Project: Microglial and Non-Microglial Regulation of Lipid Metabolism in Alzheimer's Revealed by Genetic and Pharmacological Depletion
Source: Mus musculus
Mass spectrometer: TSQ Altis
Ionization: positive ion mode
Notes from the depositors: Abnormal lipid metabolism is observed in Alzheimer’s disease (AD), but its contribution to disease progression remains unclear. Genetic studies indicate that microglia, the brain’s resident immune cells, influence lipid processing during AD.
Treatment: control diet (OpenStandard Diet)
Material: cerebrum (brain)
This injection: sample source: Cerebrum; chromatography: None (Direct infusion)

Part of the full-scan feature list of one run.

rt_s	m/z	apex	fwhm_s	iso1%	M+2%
5	355.1	9.2e5	5	15	-
5	599.1	6.0e5	5	-	-
5	354.1	5.1e5	4	-	-
5	576.3	4.7e5	5	57	-
5	551.3	4.3e5	4	58	-
5	479.2	4.3e5	4	-	-
5	598.3	4.1e5	4	-	-
5	211.0	3.8e5	5	-	-
5	357.0	3.5e5	4	35	-
5	481.2	3.5e5	4	47	-
5	597.4	3.1e5	5	-	-
5	359.1	3.0e5	6	-	-
5	480.2	2.9e5	4	-	-
5	226.0	2.7e5	5	-	-
5	221.0	1.9e5	5	-	-
5	425.2	1.7e5	6	-	-
5	503.2	1.6e5	6	-	-
5	553.1	1.5e5	6	-	-
5	550.2	1.4e5	4	-	-
5	554.2	1.3e5	5	54	-
5	594.3	1.2e5	5	-	-
5	212.1	1.2e5	5	-	-
5	487.2	1.2e5	4	-	-
5	483.2	1.1e5	7	32	-
5	232.0	1.1e5	6	-	-
5	424.2	1.0e5	4	-	-
5	538.2	9.9e4	6	-	-
5	570.4	7.7e4	7	-	-
5	571.2	7.0e4	7	-	-
5	453.1	6.9e4	21	-	-
5	591.8	6.7e4	5	-	-
5	498.7	4.7e4	4	-	-
6	253.0	9.8e5	4	6	24
6	405.2	4.8e5	7	-	-
6	399.2	3.8e5	5	-	-
6	501.3	3.4e5	5	-	-
6	246.1	2.5e5	5	-	-
6	504.2	1.9e5	5	51	-
6	244.0	1.7e5	6	-	-
6	315.1	1.5e5	19	-	-
6	408.1	1.4e5	5	-	-
6	475.1	1.3e5	5	-	-
6	435.1	1.3e5	7	-	-
6	256.1	8.6e4	6	-	-
6	492.0	7.4e4	8	-	-
6	224.0	5.0e4	5	-	-
6	509.7	4.9e4	5	-	-
7	584.6	1.0e5	6	-	-
7	539.8	5.3e4	6	-	-
7	260.0	2.9e4	6	-	-
8	558.9	5.8e4	8	-	-
9	176.0	4.3e4	8	-	-
9	564.0	3.5e4	5	-	-
9	566.8	3.1e4	5	-	-
10	485.0	8.8e4	4	-	-
10	527.6	7.2e4	7	-	-
10	535.2	7.0e4	5	-	-
10	526.5	5.1e4	8	-	-
10	549.6	4.7e4	9	-	-
10	470.4	3.8e4	10	-	-
11	593.9	5.1e4	8	-	-
11	534.5	5.0e4	7	-	-
12	355.9	5.6e4	12	-	-
12	540.9	4.7e4	5	-	-
12	440.2	3.2e4	14	-	-
13	557.9	5.4e4	7	-	-
13	469.8	4.3e4	5	-	-
13	542.8	4.1e4	13	-	-
13	486.8	3.4e4	7	-	-
13	443.8	1.3e4	7	-	-
14	552.5	6.1e4	8	-	-
14	431.0	5.2e4	10	-	-
14	450.6	4.2e4	9	-	-
14	472.4	5.4e4	11	-	-
14	493.9	3.3e4	6	-	-
15	547.7	9.8e4	7	-	-
15	392.5	6.8e4	5	-	-
15	378.2	6.7e4	12	-	-
15	583.1	4.1e4	8	-	-
16	419.9	3.7e4	9	-	-
16	449.9	2.9e4	15	-	-
17	415.6	9.9e4	14	-	-
17	587.1	4.3e4	11	-	-
17	582.0	4.0e4	5	-	-
18	596.8	4.8e4	7	-	-
18	538.6	4.0e4	5	-	-
18	554.9	3.7e4	7	-	-
18	540.5	3.0e4	9	-	-
19	423.8	4.1e4	5	-	-
19	583.5	2.8e4	7	-	-
21	587.9	3.9e4	5	-	-
21	545.7	3.5e4	4	-	-
22	160.0	2.4e4	6	-	-
23	526.7	4.3e4	6	-	-
23	566.7	4.0e4	11	-	-
23	484.7	2.8e4	7	-	-
23	539.8	2.5e4	6	-	-
23	535.4	2.4e4	6	-	-
24	470.5	3.3e4	4	-	-
26	462.8	2.9e4	13	-	-
